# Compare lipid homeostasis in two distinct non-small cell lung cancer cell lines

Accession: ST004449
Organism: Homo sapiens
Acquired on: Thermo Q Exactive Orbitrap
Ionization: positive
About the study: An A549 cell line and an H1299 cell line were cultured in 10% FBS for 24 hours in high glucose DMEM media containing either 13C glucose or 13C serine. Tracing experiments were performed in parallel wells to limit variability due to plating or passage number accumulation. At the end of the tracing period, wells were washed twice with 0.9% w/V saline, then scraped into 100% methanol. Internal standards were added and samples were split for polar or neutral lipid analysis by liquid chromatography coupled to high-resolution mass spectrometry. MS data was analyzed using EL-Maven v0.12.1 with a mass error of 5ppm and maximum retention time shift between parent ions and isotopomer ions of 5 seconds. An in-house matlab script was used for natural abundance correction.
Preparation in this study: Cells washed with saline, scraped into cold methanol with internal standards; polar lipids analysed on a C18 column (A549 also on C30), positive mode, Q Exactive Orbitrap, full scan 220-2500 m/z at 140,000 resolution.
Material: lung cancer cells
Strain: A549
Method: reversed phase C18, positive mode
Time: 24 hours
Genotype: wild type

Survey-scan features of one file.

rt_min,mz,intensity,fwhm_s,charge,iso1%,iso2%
6.18,444.332,6.5e5,6,1,28,-
6.18,371.101,5.2e5,5,1,27,19
6.18,355.070,4.5e5,6,1,30,18
6.20,353.151,2.8e6,8,1,25,3
6.20,313.158,5.5e5,9,1,26,-
6.21,295.148,9.0e5,7,1,22,-
6.21,331.169,4.7e5,7,1,26,-
6.24,468.308,1.1e6,6,1,25,5
6.24,401.229,4.0e5,14,-,-,-
6.24,490.290,3.2e5,6,1,26,-
6.24,369.182,8.9e5,6,1,26,-
6.24,722.505,8.7e5,6,1,41,11
6.24,367.166,7.0e5,5,1,23,-
6.24,345.185,6.8e5,5,1,28,-
6.24,407.171,2.8e5,102,1,27,-
6.25,517.256,7.5e5,9,1,38,7
6.25,512.301,6.8e5,8,-,-,-
6.25,291.253,3.3e5,6,1,15,-
6.27,400.305,2.6e5,5,1,28,-
6.28,513.304,2.3e5,6,1,20,-
6.28,500.277,2.7e5,5,1,26,-
6.30,678.479,9.2e5,7,1,40,10
6.31,443.182,2.6e5,6,1,40,-
6.33,269.208,5.0e5,5,1,16,-
6.33,247.227,4.0e5,5,1,18,-
6.35,356.279,2.2e5,5,1,21,-
6.36,634.452,9.7e5,7,1,39,-
6.37,452.394,2.2e5,5,1,23,-
6.40,483.271,5.7e5,8,1,31,7
6.41,478.316,3.4e5,8,1,35,-
6.41,317.208,2.3e5,6,1,20,-
6.42,363.196,6.8e5,7,1,21,6
6.43,385.178,3.1e6,6,1,21,4
6.43,443.137,4.6e5,7,-,-,-
6.43,527.109,4.0e5,7,1,37,-
6.43,467.181,2.4e5,7,1,28,-
6.43,590.426,8.4e5,6,1,38,8
6.43,505.127,6.9e5,7,1,22,9
6.43,747.367,4.7e5,5,1,41,15
6.44,732.547,2.9e5,6,1,41,10
6.44,275.307,2.4e5,6,-,-,-
6.44,725.385,2.3e5,6,-,-,-
6.46,316.230,2.6e5,8,1,24,-
6.47,369.125,5.3e5,5,1,24,-
6.47,329.316,2.4e5,6,1,24,-
6.47,516.306,3.3e5,9,-,-,-
6.48,494.324,1.2e6,9,1,28,6
6.49,546.400,7.5e5,7,1,32,6
6.49,273.180,3.2e5,5,1,17,-
6.50,688.521,4.0e5,6,1,37,-
6.51,400.321,5.2e5,6,1,29,-
6.51,409.198,3.2e5,6,1,27,-
6.51,353.229,2.5e5,6,1,21,-
6.51,372.347,2.6e5,5,1,25,-
6.53,394.329,8.9e5,5,1,26,4
6.53,305.247,3.5e5,13,-,-,-
6.54,280.263,4.6e5,5,-,-,-
6.54,320.256,6.0e5,5,1,21,-
6.54,746.563,2.7e5,10,1,51,-
6.54,403.232,1.5e6,5,1,21,3
6.54,425.214,1.2e6,5,1,21,-
6.54,329.159,8.9e5,5,1,19,-
6.54,361.222,3.6e5,5,1,18,-
6.54,298.274,3.4e5,5,1,20,-
6.57,644.494,5.3e5,6,1,37,9
6.58,502.374,6.7e5,6,1,28,-
6.58,702.536,3.8e5,10,-,-,-
6.58,297.163,3.4e5,5,1,26,-
6.58,337.155,2.3e5,5,1,32,-
6.59,287.221,5.7e5,5,1,19,-
6.60,309.203,5.6e5,6,1,17,-
6.60,304.248,4.9e5,5,-,-,-
6.60,318.300,2.6e5,6,1,21,-
6.60,520.340,2.4e5,5,-,-,-
6.62,544.340,7.3e5,5,1,32,9
6.62,566.322,2.6e5,5,1,29,-
6.63,600.468,6.3e5,5,1,34,7
6.63,568.340,2.6e5,5,1,26,-
6.63,758.030,1.2e6,5,1,18,10
6.63,482.324,1.0e6,5,1,26,6
6.67,458.347,4.8e5,7,1,25,-
6.67,658.510,4.7e5,11,-,-,-
6.69,348.274,3.8e5,6,1,19,-
6.70,556.442,7.8e5,5,1,33,7
6.70,529.303,6.3e5,5,1,26,10
6.70,614.483,5.4e5,11,1,38,-
6.70,642.342,2.9e5,6,1,43,-
6.71,505.303,3.0e6,5,1,23,7
6.71,524.275,1.4e6,5,1,27,-
6.71,527.283,8.1e5,5,1,20,-
6.71,526.294,6.8e5,5,-,-,-
6.71,361.273,6.5e5,6,1,27,-
6.71,546.257,4.9e5,6,1,25,-
6.71,549.266,2.7e5,5,1,23,-
6.71,364.283,4.0e5,5,1,23,-
6.72,288.289,2.6e5,9,1,16,-
6.73,311.179,3.6e5,5,1,23,-
6.76,369.124,6.1e5,6,1,22,-
6.77,568.340,1.0e6,6,1,30,7
6.77,520.340,8.3e5,6,1,28,7
